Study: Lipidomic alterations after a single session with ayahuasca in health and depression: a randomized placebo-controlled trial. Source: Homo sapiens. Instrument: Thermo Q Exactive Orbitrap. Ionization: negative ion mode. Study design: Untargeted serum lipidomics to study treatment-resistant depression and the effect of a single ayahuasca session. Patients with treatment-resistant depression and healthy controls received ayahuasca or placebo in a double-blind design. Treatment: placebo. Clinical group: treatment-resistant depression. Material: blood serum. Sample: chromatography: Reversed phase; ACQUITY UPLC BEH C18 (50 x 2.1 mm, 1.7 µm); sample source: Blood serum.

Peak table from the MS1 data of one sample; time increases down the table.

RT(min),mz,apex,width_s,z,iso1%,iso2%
6.64,141.0113,2.6e5,13,-,-,-
6.64,147.9630,1.6e5,114,-,-,-
6.64,186.1137,1.1e5,33,-,-,-
6.65,311.2958,1.6e5,8,-,-,-
6.65,336.9522,7.6e4,16,-,-,-
6.66,116.0799,8.1e4,16,-,-,-
6.67,140.9734,1.3e5,11,-,-,-
6.67,165.0409,8.1e4,90,-,-,-
6.69,217.0904,1.1e5,13,-,-,-
6.69,141.0628,1.1e5,13,-,-,-
6.69,316.9251,8.6e4,4,-,-,-
6.70,490.8732,9.1e4,21,-,-,-
6.71,483.2631,1.1e5,16,-,-,-
6.71,255.9607,8.4e4,6,-,-,-
6.71,838.5608,7.6e4,21,-,-,-
6.72,279.9181,1.6e5,13,-,-,-
6.72,358.9513,9.1e4,10,-,-,-
6.74,216.9190,1.4e5,17,-,-,-
6.74,146.9598,1.2e5,16,-,-,-
6.74,255.1239,9.1e4,36,-,-,-
6.74,221.9995,8.3e4,47,-,-,-
6.74,415.2339,7.6e4,10,-,-,-
6.76,229.0446,8.3e4,22,-,-,-
6.79,140.9129,1.0e5,88,-,-,-
6.79,276.9315,8.7e4,88,-,-,-
6.79,361.0122,8.1e4,19,-,-,-
6.79,182.9888,7.6e4,19,-,-,-
6.80,541.3235,1.9e5,4,-,-,-
6.82,365.8888,1.0e5,63,-,-,-
6.85,217.0211,7.8e4,13,-,-,-
6.86,465.3423,1.4e5,7,-,-,-
6.86,142.9099,8.0e4,23,-,-,-
6.87,301.1657,7.8e4,13,-,-,-
6.88,146.9598,1.1e5,8,-,-,-
6.88,248.0801,8.6e4,13,-,-,-
6.88,336.9520,8.2e4,23,-,-,-
6.88,184.0980,8.2e4,20,-,-,-
6.90,295.9204,1.4e5,114,-,-,-
6.91,371.8685,1.2e5,21,-,-,-
6.91,163.0401,1.1e5,27,-,-,-
6.91,352.9486,8.3e4,11,-,-,-
6.92,385.9707,1.3e5,42,-,-,-
6.92,926.6104,9.3e4,53,-,-,-
6.92,461.3493,9.3e4,8,-,-,-
6.92,142.0122,8.0e4,6,-,-,-
6.93,216.9160,1.1e5,19,-,-,-
6.93,225.1134,8.3e4,21,-,-,-
6.93,185.0278,8.2e4,8,-,-,-
6.95,146.9713,1.1e5,7,-,-,-
6.95,219.9992,8.6e4,56,-,-,-
6.95,512.8387,7.9e4,8,-,-,-
6.97,470.2607,9.8e4,41,-,-,-
6.97,237.9506,8.8e4,33,-,-,-
6.97,372.8657,8.7e4,69,-,-,-
6.97,476.9848,8.1e4,19,-,-,-
6.98,297.2800,2.3e5,9,-,-,-
6.98,597.2179,1.2e5,25,-,-,-
6.98,510.3292,1.0e5,9,-,-,-
6.98,169.0171,8.0e4,27,-,-,-
6.99,278.0008,2.7e5,116,-,-,-
6.99,712.3364,2.7e5,11,1,42,-
6.99,130.9922,1.5e5,65,-,-,-
6.99,465.2730,1.4e5,33,-,-,-
6.99,216.0045,1.2e5,30,-,-,-
6.99,532.2992,1.1e5,13,-,-,-
6.99,146.9720,1.1e5,10,-,-,-
7.01,480.3102,3.7e5,11,-,-,-
7.02,696.3583,1.1e5,8,-,-,-
7.02,622.3342,8.6e4,10,-,-,-
7.02,118.0412,8.5e4,40,-,-,-
7.03,530.3018,3.1e5,12,1,32,-
7.03,718.3525,1.6e5,10,-,-,-
7.03,569.2225,1.0e5,27,-,-,-
7.03,331.1765,9.0e4,37,-,-,-
7.03,794.3383,8.0e4,7,-,-,-
7.03,557.3206,7.7e4,7,-,-,-
7.04,364.8892,4.4e5,116,-,-,-
7.04,557.3552,1.6e5,10,-,-,-
7.04,140.9734,1.2e5,11,-,-,-
7.04,652.3239,9.9e4,10,-,-,-
7.04,270.2524,8.2e4,7,-,-,-
7.04,497.3154,8.0e4,9,-,-,-
7.04,364.9281,7.8e4,21,-,-,-
7.04,345.1556,7.7e4,20,-,-,-
7.06,355.9780,3.6e5,114,-,-,-
7.06,155.1078,9.8e4,54,-,-,-
7.06,407.2653,9.3e4,23,-,-,-
7.06,234.9287,7.9e4,46,-,-,-
7.07,279.9180,1.7e5,4,-,-,-
7.08,174.9622,1.4e5,44,-,-,-
7.08,216.9183,1.1e5,30,-,-,-
7.08,172.1061,9.3e4,13,-,-,-
7.08,229.1445,8.7e4,8,-,-,-
7.08,189.0074,8.7e4,6,-,-,-
7.09,395.2746,2.7e5,7,-,-,-
7.09,270.8986,1.1e5,43,-,-,-
7.09,249.1497,7.8e4,24,-,-,-
7.11,403.3067,2.7e5,7,1,26,-
7.11,394.2813,2.0e5,7,-,-,-
7.11,394.9814,9.6e4,33,-,-,-
7.11,375.1664,8.1e4,31,-,-,-
7.11,125.0432,7.6e4,16,-,-,-
7.12,113.0609,8.7e4,36,-,-,-
7.13,146.9716,1.0e5,8,-,-,-
7.13,283.1917,8.2e4,52,-,-,-
7.14,328.9591,2.6e5,117,-,-,-
7.14,711.2900,1.3e5,5,-,-,-
7.17,348.8758,1.8e5,47,-,-,-
7.17,146.9720,1.2e5,7,-,-,-
7.17,176.9810,8.2e4,5,-,-,-
7.17,572.8052,8.2e4,7,-,-,-
7.17,522.2388,8.2e4,27,-,-,-
7.18,330.9471,8.6e4,13,-,-,-
7.18,259.1189,8.5e4,12,-,-,-
7.19,141.0627,1.1e5,10,-,-,-
7.19,442.8667,9.3e4,21,-,-,-
7.19,457.9983,8.1e4,7,-,-,-
7.20,431.2287,7.8e4,17,-,-,-
7.22,270.2523,8.1e4,8,-,-,-
7.23,662.3653,1.7e5,10,1,39,-
7.23,290.9060,8.3e4,53,-,-,-
7.24,430.8355,8.9e4,32,-,-,-
7.25,279.9181,1.2e5,15,-,-,-
7.25,566.3462,1.1e5,10,-,-,-
7.25,550.8399,8.2e4,5,-,-,-
7.25,336.9520,7.7e4,5,-,-,-
7.27,146.9719,1.2e5,7,-,-,-
7.27,169.0171,8.4e4,16,-,-,-
7.27,215.1653,7.7e4,16,-,-,-
7.28,148.9701,2.3e5,114,-,-,-
7.28,624.2366,1.2e5,13,-,-,-
7.29,213.1135,7.6e4,9,-,-,-
7.30,330.9562,1.2e5,60,-,-,-
7.32,442.9795,8.4e4,20,-,-,-
7.35,301.0777,7.8e4,6,-,-,-
7.37,234.9758,9.3e4,25,-,-,-
7.37,223.7984,8.9e4,39,-,-,-
7.38,136.8631,1.0e5,72,-,-,-
7.38,276.9313,8.6e4,14,-,-,-
7.38,445.2433,8.1e4,7,-,-,-
7.38,117.0558,7.8e4,12,-,-,-
7.39,269.0133,8.6e4,7,-,-,-
7.39,257.2396,7.8e4,11,-,-,-
7.40,252.9789,2.1e5,75,-,-,-
7.40,139.0231,9.9e4,15,-,-,-
7.40,424.8564,8.5e4,81,-,-,-
7.42,187.1339,1.4e5,7,-,-,-
7.42,270.2523,9.8e4,6,-,-,-
7.42,167.0713,8.0e4,7,-,-,-
7.42,351.2209,8.0e4,6,-,-,-
7.43,141.0113,2.7e5,56,-,-,-
7.43,134.8651,2.1e5,126,-,-,-
7.43,531.2844,1.4e5,9,-,-,-
7.43,356.0108,1.0e5,5,-,-,-
7.43,274.9621,9.3e4,7,-,-,-
7.43,522.2400,9.2e4,4,-,-,-
7.43,259.1551,9.2e4,4,-,-,-
7.43,127.0765,9.1e4,41,-,-,-
7.43,336.9518,8.0e4,10,-,-,-
7.44,175.0976,1.1e5,10,-,-,-
7.44,453.2974,1.1e5,7,-,-,-
7.44,497.3155,9.2e4,9,-,-,-
7.44,123.0565,8.8e4,27,-,-,-
7.45,591.2802,4.8e5,7,1,47,-
7.45,417.5514,3.5e5,7,1,26,-
7.45,217.0140,2.7e5,46,-,-,-
7.45,445.2567,2.6e5,6,-,-,-
7.45,514.3050,1.3e5,7,-,-,-
7.45,389.0765,1.2e5,4,-,-,-
7.45,275.0263,1.2e5,4,-,-,-
7.45,179.0713,1.1e5,7,-,-,-
7.45,594.2788,1.0e5,7,-,-,-
7.45,458.0113,1.0e5,4,-,-,-
7.45,201.1497,8.4e4,7,-,-,-
7.45,142.0121,8.4e4,24,-,-,-
7.45,301.0107,8.2e4,43,-,-,-
7.46,417.0891,2.4e5,8,-,-,-
7.46,400.3067,2.0e5,7,-,-,-
7.46,639.2646,1.4e5,9,-,-,-
7.46,641.5728,1.3e5,7,-,-,-
7.46,327.2545,1.2e5,4,-,-,-
7.46,515.3003,1.1e5,8,-,-,-
7.46,126.9873,1.0e5,7,-,-,-
7.46,211.9314,9.8e4,29,-,-,-
7.46,104.2074,9.2e4,4,-,-,-
7.46,245.1032,8.7e4,16,-,-,-
7.46,449.0974,8.2e4,7,-,-,-
7.46,331.1763,7.9e4,11,-,-,-
7.47,250.9816,4.5e5,162,-,-,-
7.47,417.1008,3.5e5,6,-,-,-
7.47,354.0138,2.7e5,7,-,-,-
7.47,104.3319,2.4e5,7,-,-,-
7.47,510.3284,2.3e5,11,-,-,-
7.47,400.9981,2.2e5,7,-,-,-
7.47,430.9915,1.5e5,7,-,-,-
7.47,215.1289,1.5e5,13,-,-,-
7.47,183.0048,1.4e5,18,-,-,-
7.47,202.9971,1.3e5,7,-,-,-
7.47,216.9177,1.3e5,11,-,-,-
7.47,319.0339,1.3e5,13,-,-,-
7.47,183.0331,1.1e5,11,-,-,-
7.47,382.0294,1.0e5,10,-,-,-
7.47,287.0447,9.6e4,8,-,-,-
7.47,145.0870,9.3e4,21,-,-,-
7.47,255.9608,9.0e4,27,-,-,-
7.47,407.2834,8.7e4,7,-,-,-
7.47,213.0155,8.5e4,30,-,-,-
7.47,298.1562,8.1e4,7,-,-,-
7.49,355.0108,4.4e5,9,-,-,-
7.49,513.3029,2.6e5,10,-,-,-
7.49,327.1812,1.4e5,7,-,-,-
7.49,389.1821,1.1e5,15,-,-,-
7.49,253.1445,9.9e4,6,-,-,-
7.49,185.0279,8.2e4,9,-,-,-
7.50,280.9742,3.4e5,15,-,-,-
7.50,593.2774,2.3e5,10,-,-,-
7.50,276.9431,1.8e5,12,-,-,-
7.50,381.0326,1.6e5,11,-,-,-
7.50,241.1446,1.3e5,21,-,-,-
7.50,241.1809,1.3e5,28,-,-,-
7.50,378.0581,1.2e5,7,-,-,-
7.50,246.9943,1.0e5,10,-,-,-
7.51,132.8679,3.3e5,170,-,-,-
7.51,141.0244,1.1e5,36,-,-,-
7.51,137.0246,9.5e4,21,-,-,-
7.51,255.1239,8.4e4,17,-,-,-
7.51,225.1494,8.2e4,5,-,-,-
7.52,159.1027,1.3e5,9,-,-,-
7.52,259.1552,1.1e5,13,-,-,-
7.52,407.2654,8.9e4,8,-,-,-
7.52,173.0455,8.1e4,36,-,-,-
7.54,408.8698,1.1e5,54,-,-,-
7.54,163.0401,8.4e4,29,-,-,-
7.55,147.9630,1.3e5,31,-,-,-
7.55,382.0129,1.1e5,22,-,-,-
7.55,233.9786,8.8e4,16,-,-,-
7.55,387.2028,8.5e4,27,-,-,-
7.57,141.0116,2.5e5,18,-,-,-
7.57,538.9987,1.3e5,16,-,-,-
7.57,136.8631,7.8e4,8,-,-,-
7.60,216.9890,1.0e5,4,-,-,-
7.61,393.9049,1.0e5,27,-,-,-
7.62,141.0624,1.1e5,10,-,-,-
7.62,140.9734,1.0e5,4,-,-,-
7.62,512.8384,8.5e4,6,-,-,-
7.62,217.0900,8.5e4,3,-,-,-
7.64,197.9632,1.3e5,23,-,-,-
7.64,217.0171,8.7e4,17,-,-,-
7.65,140.9716,1.3e5,32,-,-,-
7.65,188.0354,1.1e5,35,-,-,-
7.65,259.1188,8.1e4,17,-,-,-
7.66,348.8758,1.6e5,27,-,-,-
7.66,469.8853,1.1e5,20,-,-,-
7.66,216.9190,1.1e5,11,-,-,-
7.66,396.9831,8.5e4,19,-,-,-
7.66,231.0874,7.9e4,10,-,-,-
7.67,334.8968,1.6e5,30,-,-,-
7.67,403.1973,7.9e4,13,-,-,-
7.67,494.8281,7.6e4,13,-,-,-
7.68,355.9779,3.2e5,28,-,-,-
7.68,365.0317,1.1e5,24,-,-,-
7.68,433.9556,8.7e4,14,-,-,-
7.68,190.8947,8.6e4,16,-,-,-
7.70,364.8891,4.1e5,30,-,-,-
7.70,148.9701,2.2e5,33,-,-,-
7.70,279.9181,1.7e5,5,-,-,-
7.70,216.9889,1.0e5,22,-,-,-
7.70,396.1463,9.1e4,15,-,-,-
7.71,209.9690,3.8e5,32,-,-,-
7.71,371.8685,1.4e5,35,-,-,-
7.71,188.8976,1.3e5,23,-,-,-
7.71,146.9598,1.0e5,5,-,-,-
7.72,141.0117,2.4e5,16,-,-,-
7.72,343.1762,7.8e4,7,-,-,-
7.73,146.9721,9.9e4,6,-,-,-
7.73,140.9128,9.8e4,23,-,-,-
7.75,391.9083,4.1e5,25,-,-,-
7.76,130.9922,1.4e5,34,-,-,-
7.76,168.0302,1.1e5,41,-,-,-
7.76,345.1556,9.4e4,15,-,-,-
7.76,512.8384,9.0e4,13,-,-,-
7.77,624.2362,1.8e5,35,-,-,-
7.77,805.4400,1.7e5,7,1,44,-
7.77,178.0955,1.2e5,47,-,-,-
7.77,334.9927,8.7e4,6,-,-,-
7.78,373.8976,1.7e5,22,-,-,-
7.78,389.1822,7.8e4,22,-,-,-
7.80,641.3880,2.1e5,5,1,60,-
7.80,125.0432,9.3e4,24,-,-,-
7.81,294.8885,1.7e5,25,-,-,-
7.85,358.9516,9.2e4,7,-,-,-
7.86,581.3651,2.0e5,16,-,-,-
7.86,118.0412,8.4e4,21,-,-,-
7.87,392.9057,2.0e5,44,-,-,-
7.87,375.1663,1.1e5,41,-,-,-
7.87,410.1625,9.5e4,8,-,-,-
7.87,275.0266,9.2e4,26,-,-,-
7.87,332.8840,8.8e4,20,-,-,-
7.87,182.9886,8.1e4,20,-,-,-
7.87,237.9505,7.8e4,19,-,-,-
7.87,465.0348,7.7e4,6,-,-,-
7.88,470.2606,9.7e4,23,-,-,-
7.88,249.1497,9.3e4,8,-,-,-
7.88,155.1078,9.0e4,5,-,-,-
7.88,283.1916,8.6e4,28,-,-,-
7.90,190.8948,7.6e4,5,-,-,-
7.91,572.8050,9.0e4,22,-,-,-
7.91,568.2263,8.8e4,17,-,-,-
7.92,225.1134,8.8e4,22,-,-,-
7.93,474.8538,1.6e5,15,-,-,-
7.93,142.0121,8.3e4,5,-,-,-
7.95,375.8944,1.4e5,24,-,-,-
7.95,200.1738,1.3e5,34,-,-,-
7.95,224.0235,8.4e4,10,-,-,-
7.95,169.0171,7.8e4,11,-,-,-
7.96,161.0456,9.4e4,10,-,-,-
7.96,229.1081,7.9e4,9,-,-,-
7.97,330.9561,1.3e5,36,-,-,-
7.97,534.8214,1.2e5,28,-,-,-
7.97,789.4456,1.2e5,7,-,-,-
7.97,285.2073,1.2e5,15,-,-,-
7.97,229.1444,9.6e4,17,-,-,-
7.97,255.1240,9.2e4,13,-,-,-
7.97,241.1810,8.1e4,13,-,-,-
7.98,508.2815,1.3e5,5,-,-,-
7.98,435.8613,1.0e5,29,-,-,-
7.98,418.9136,9.8e4,32,-,-,-
7.98,494.8274,7.8e4,8,-,-,-
8.00,452.0730,1.4e5,24,-,-,-
8.00,465.5820,1.3e5,8,-,-,-
8.00,141.0625,1.2e5,8,-,-,-
8.00,588.3063,1.2e5,7,-,-,-
8.00,257.2396,1.1e5,24,-,-,-
8.00,213.0155,1.0e5,5,-,-,-
8.00,129.0194,9.7e4,28,-,-,-
8.00,183.0048,8.1e4,9,-,-,-
8.01,445.2658,1.2e5,6,-,-,-
8.01,227.1291,1.1e5,19,-,-,-
8.01,361.1869,9.3e4,6,-,-,-
8.01,661.5511,8.1e4,7,-,-,-
8.01,466.2657,7.7e4,8,-,-,-
8.02,843.5931,2.6e5,34,-,-,-
8.02,301.0777,1.2e5,29,-,-,-
8.02,430.8355,1.0e5,39,-,-,-
8.02,216.9181,8.3e4,10,-,-,-
8.03,300.0812,1.7e5,33,-,-,-
8.03,141.0921,1.2e5,47,-,-,-
8.03,131.0714,1.0e5,23,-,-,-
8.03,313.2386,9.7e4,16,-,-,-
8.03,123.0565,8.1e4,5,-,-,-
8.04,490.8727,1.2e5,7,-,-,-
8.04,926.6106,1.1e5,12,-,-,-
8.04,209.0044,9.9e4,10,-,-,-
8.04,197.1183,9.1e4,7,-,-,-
8.04,394.9811,7.9e4,7,-,-,-
8.06,113.0609,1.6e5,16,-,-,-
8.06,192.1395,1.3e5,17,-,-,-
8.06,397.3319,9.7e4,7,-,-,-
8.06,131.0615,9.3e4,32,-,-,-
8.07,331.1765,1.1e5,11,-,-,-
8.07,403.2704,7.6e4,8,-,-,-
8.08,660.5540,1.7e5,16,-,-,-
8.08,868.6072,1.4e5,13,-,-,-
8.08,201.0770,1.3e5,13,-,-,-
8.08,731.4779,1.2e5,9,-,-,-
8.08,425.0540,1.1e5,13,-,-,-
8.08,387.2031,1.0e5,7,-,-,-
8.08,383.2808,9.1e4,7,-,-,-
8.09,180.0667,2.0e5,28,-,-,-
8.09,468.5523,1.0e5,5,-,-,-
8.09,298.2469,1.0e5,17,-,-,-
8.11,283.1917,1.2e5,5,-,-,-
8.11,229.1445,8.1e4,4,-,-,-
8.12,445.2428,1.4e5,18,-,-,-
8.12,169.0170,1.4e5,11,-,-,-
8.12,155.1079,9.1e4,4,-,-,-
8.13,267.2331,2.0e5,17,-,-,-
8.13,789.6131,1.6e5,20,-,-,-
8.13,434.9330,1.4e5,6,-,-,-
8.13,270.2521,1.3e5,15,-,-,-
8.13,173.0455,1.2e5,25,-,-,-
8.14,271.2282,1.5e5,29,-,-,-
8.14,300.2627,1.5e5,20,-,-,-
8.14,171.0201,1.4e5,13,-,-,-
8.14,291.0079,1.2e5,10,-,-,-
8.14,375.2032,1.1e5,7,-,-,-
8.14,303.1449,1.0e5,9,-,-,-
8.16,567.2247,2.9e5,27,-,-,-
8.16,317.1606,1.2e5,33,-,-,-
8.16,187.1341,1.2e5,4,-,-,-
8.16,563.2742,1.1e5,5,-,-,-
8.17,407.2652,2.8e5,18,-,-,-
8.17,763.5881,2.2e5,18,-,-,-
8.17,437.0255,1.6e5,10,-,-,-
8.17,817.5788,1.5e5,21,-,-,-
8.17,141.0245,1.1e5,4,-,-,-
8.17,415.1979,1.1e5,7,-,-,-
8.17,685.6005,1.1e5,15,-,-,-
8.18,217.0136,2.2e5,9,-,-,-
8.18,337.3116,1.8e5,7,-,-,-
